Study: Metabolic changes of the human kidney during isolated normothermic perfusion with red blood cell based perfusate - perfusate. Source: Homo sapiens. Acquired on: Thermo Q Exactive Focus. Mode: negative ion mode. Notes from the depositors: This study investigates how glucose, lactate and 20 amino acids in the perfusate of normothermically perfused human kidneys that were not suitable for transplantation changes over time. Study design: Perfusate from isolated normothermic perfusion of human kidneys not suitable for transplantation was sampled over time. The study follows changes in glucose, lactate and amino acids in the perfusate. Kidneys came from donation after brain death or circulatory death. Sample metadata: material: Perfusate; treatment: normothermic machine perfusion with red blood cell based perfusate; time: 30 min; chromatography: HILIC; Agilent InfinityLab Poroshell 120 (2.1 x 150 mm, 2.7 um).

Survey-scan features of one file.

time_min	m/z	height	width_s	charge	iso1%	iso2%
11.62	119.069	5.3e4	7	-	-	-
11.63	96.995	3.6e4	4	-	-	-
11.63	294.915	1.7e5	6	-	-	-
11.63	156.892	1.2e5	1	-	-	-
11.63	560.020	8.8e4	4	-	-	-
11.63	470.880	8.1e4	4	-	-	-
11.63	546.874	4.9e4	2	-	-	-
11.64	111.000	6.8e4	157	-	-	-
11.64	465.042	7.9e4	2	-	-	-
11.64	388.877	7.3e4	2	-	-	-
11.64	449.902	7.2e4	2	-	-	-
11.66	124.040	8.2e4	121	-	-	-
11.66	118.999	1.3e5	7	-	-	-
11.66	78.956	1.3e5	4	-	-	-
11.66	466.071	1.1e5	4	-	-	-
11.67	195.935	1.7e5	3	-	-	-
11.67	314.890	1.5e5	6	-	-	-
11.67	260.077	1.1e5	3	-	-	-
11.67	184.985	1.3e5	5	-	-	-
11.67	115.004	9.0e4	13	-	-	-
11.68	663.853	1.7e5	3	-	-	-
11.68	270.909	1.6e5	8	-	-	-
11.68	839.815	1.5e5	2	-	-	-
11.68	115.076	1.1e5	4	-	-	-
11.68	889.794	9.4e4	2	-	-	-
11.69	234.976	2.7e5	13	-	-	-
11.69	360.949	1.6e5	10	-	-	-
11.69	584.976	1.4e5	19	-	-	-
11.69	504.994	1.2e5	4	-	-	-
11.70	121.039	2.3e5	5	-	-	-
11.70	89.991	7.2e4	5	-	-	-
11.70	201.026	2.0e5	10	-	-	-
11.71	643.323	1.9e5	2	-	-	-
11.71	879.808	2.3e5	8	-	-	-
11.71	205.035	2.3e5	14	-	-	-
11.71	935.892	1.5e5	11	-	-	-
11.72	186.104	2.9e5	6	-	-	-
11.72	76.978	2.0e5	10	-	-	-
11.72	217.003	1.7e5	4	-	-	-
11.72	535.073	1.7e5	5	-	-	-
11.72	819.871	1.5e5	3	-	-	-
11.72	995.328	2.6e5	7	-	-	-
11.72	548.845	1.1e5	2	-	-	-
11.72	79.966	1.0e5	4	-	-	-
11.73	751.834	2.4e5	6	-	-	-
11.73	177.964	2.2e5	5	-	-	-
11.73	724.828	2.1e5	8	-	-	-
11.73	584.799	1.9e5	10	-	-	-
11.73	70.419	1.3e5	10	-	-	-
11.73	353.927	2.3e5	12	-	-	-
11.73	642.824	1.4e5	3	-	-	-
11.73	537.871	1.4e5	6	-	-	-
11.73	158.072	1.3e5	3	-	-	-
11.73	731.305	1.0e5	3	-	-	-
11.73	378.953	1.0e5	3	-	-	-
11.74	639.007	2.7e5	19	-	-	-
11.74	388.867	2.4e5	11	-	-	-
11.74	801.816	2.3e5	9	-	-	-
11.74	568.840	2.2e5	6	-	-	-
11.74	199.957	2.2e5	11	-	-	-
11.74	713.837	2.5e5	10	-	-	-
11.75	86.975	2.6e5	8	-	-	-
11.75	564.832	1.8e5	6	-	-	-
11.75	626.838	1.8e5	11	-	-	-
11.75	149.009	1.5e5	11	-	-	-
11.75	839.813	1.4e5	4	-	-	-
11.75	934.722	1.1e5	2	-	-	-
11.75	534.871	2.5e5	11	-	-	-
11.75	467.362	1.9e5	7	2	77	-
11.75	879.309	1.7e5	5	-	-	-
11.75	974.275	1.4e5	14	-	-	-
11.76	791.328	2.6e5	6	-	-	-
11.76	555.343	2.5e5	6	-	-	-
11.76	554.845	2.0e5	9	-	-	-
11.76	758.765	1.2e5	3	-	-	-
11.76	643.913	1.0e5	4	-	-	-
11.77	76.979	2.6e5	12	-	-	-
11.77	403.832	2.0e5	10	-	-	-
11.77	640.002	1.6e5	9	-	-	-
11.77	252.944	1.5e5	14	-	-	-
11.77	115.040	1.3e5	3	-	-	-
11.78	467.047	2.2e5	14	-	-	-
11.78	357.910	1.8e5	12	-	-	-
11.78	111.009	2.4e5	12	-	-	-
11.78	450.845	1.1e5	2	-	-	-
11.79	802.799	1.6e5	4	-	-	-
11.79	93.982	1.5e5	8	-	-	-
11.79	202.987	1.2e5	3	-	-	-
11.79	703.349	2.7e5	10	-	-	-
11.79	172.901	2.0e5	10	-	-	-
11.79	289.076	1.7e5	16	-	-	-
11.79	908.352	1.5e5	3	-	-	-
11.79	548.845	1.4e5	8	-	-	-
11.80	819.872	1.8e5	3	-	-	-
11.81	394.837	2.0e5	18	-	-	-
11.81	217.003	1.8e5	33	-	-	-
11.81	412.848	1.5e5	3	-	-	-
11.81	133.050	1.0e5	3	-	-	-
11.82	625.856	2.0e5	13	-	-	-
11.82	195.051	1.8e5	4	-	-	-
11.82	640.003	1.6e5	3	-	-	-
11.82	643.325	1.3e5	2	-	-	-
11.83	889.796	1.5e5	9	-	-	-
11.83	465.042	1.1e5	3	-	-	-
11.83	123.022	1.0e5	6	-	-	-
11.83	350.050	9.6e4	4	-	-	-
11.83	79.966	7.6e4	3	-	-	-
11.83	570.801	2.0e5	10	-	-	-
11.83	354.928	1.3e5	3	-	-	-
11.83	467.362	1.2e5	3	-	-	-
11.83	329.030	1.1e5	11	-	-	-
11.84	193.024	2.0e5	3	-	-	-
11.85	199.957	1.7e5	8	-	-	-
11.85	268.938	1.4e5	6	-	-	-
11.86	101.024	1.0e5	8	-	-	-
11.86	159.103	1.5e5	52	-	-	-
11.86	117.019	1.2e5	3	-	-	-
11.86	496.026	1.2e5	6	-	-	-
11.86	731.894	1.1e5	2	-	-	-
11.87	342.938	2.9e5	10	-	-	-
11.87	320.062	2.4e5	9	-	-	-
11.87	76.979	2.0e5	2	-	-	-
11.87	446.027	1.6e5	7	-	-	-
11.87	313.356	1.4e5	5	-	-	-
11.87	176.656	1.4e5	2	-	-	-
11.87	802.799	1.1e5	3	-	-	-
11.87	79.966	6.9e4	5	-	-	-
11.87	161.046	1.4e5	6	-	-	-
11.87	360.949	1.2e5	3	-	-	-
11.87	436.884	7.0e4	7	-	-	-
11.88	115.076	8.9e4	3	-	-	-
11.88	378.912	8.5e4	5	-	-	-
11.88	290.107	6.5e4	4	-	-	-
11.89	348.105	1.2e5	11	-	-	-
11.89	820.371	8.9e4	3	-	-	-
11.90	167.057	9.9e4	2	-	-	-
11.90	354.928	5.6e4	5	-	-	-
11.91	350.745	2.9e5	1	-	-	-
11.91	159.894	1.2e5	8	-	-	-
11.91	270.908	1.0e5	3	-	-	-
11.91	88.040	7.4e4	12	-	-	-
11.91	96.960	5.4e4	5	-	-	-
11.91	196.914	1.8e5	18	-	-	-
11.92	201.413	2.0e5	6	-	-	-
11.92	160.893	9.3e4	3	-	-	-
11.92	312.965	6.5e4	5	-	-	-
11.92	195.051	1.2e5	4	-	-	-
11.92	394.873	9.4e4	4	-	-	-
11.92	791.326	7.1e4	2	-	-	-
11.93	974.274	6.1e4	7	-	-	-
11.93	324.937	3.9e4	3	-	-	-
11.93	156.893	2.0e5	8	-	-	-
11.93	76.979	1.6e5	4	-	-	-
11.93	348.817	1.2e5	4	-	-	-
11.94	202.948	9.2e4	2	-	-	-
11.94	162.894	1.8e5	10	-	-	-
11.94	171.102	9.4e4	7	-	-	-
11.94	300.835	5.0e4	2	-	-	-
11.95	193.911	1.6e5	12	-	-	-
11.95	76.979	1.3e5	7	-	-	-
11.95	165.951	1.2e5	21	-	-	-
11.95	121.039	1.9e5	12	-	-	-
11.95	366.044	8.3e4	8	-	-	-
11.95	157.005	7.4e4	7	-	-	-
11.96	801.817	7.2e4	5	-	-	-
11.96	127.001	4.7e4	4	-	-	-
11.97	167.057	1.0e5	37	-	-	-
11.97	86.975	5.9e4	9	-	-	-
11.97	156.998	2.8e5	5	-	-	-
11.97	130.087	1.0e5	9	-	-	-
11.97	119.069	5.8e4	10	-	-	-
11.98	332.084	1.3e5	37	-	-	-
11.98	294.999	8.2e4	9	-	-	-
11.98	182.094	7.9e4	3	-	-	-
11.98	174.891	2.1e5	4	-	-	-
11.98	160.893	9.3e4	4	-	-	-
11.98	158.893	5.9e4	3	-	-	-
11.98	374.907	4.6e4	4	-	-	-
11.99	252.944	8.0e4	9	-	-	-
11.99	111.020	4.9e4	16	-	-	-
11.99	174.905	1.8e5	2	-	-	-
11.99	393.857	8.3e4	10	-	-	-
11.99	995.329	6.0e4	4	-	-	-
11.99	813.963	5.3e4	5	-	-	-
11.99	83.033	3.5e4	4	-	-	-
12.00	306.376	1.1e5	5	-	-	-
12.00	236.971	7.1e4	4	-	-	-
12.00	174.905	1.2e5	1	-	-	-
12.00	171.140	9.3e4	5	-	-	-
12.00	714.818	5.2e4	5	-	-	-
12.01	156.895	1.5e5	9	-	-	-
12.01	350.748	1.5e5	5	-	-	-
12.01	90.028	6.1e4	8	-	-	-
12.01	154.966	4.8e4	6	-	-	-
12.01	484.025	4.7e4	3	-	-	-
12.01	202.948	7.2e4	4	-	-	-
12.01	136.991	5.6e4	6	-	-	-
12.01	113.024	3.6e4	2	-	-	-
12.02	351.101	1.3e5	5	-	-	-
12.03	809.805	8.1e4	5	-	-	-
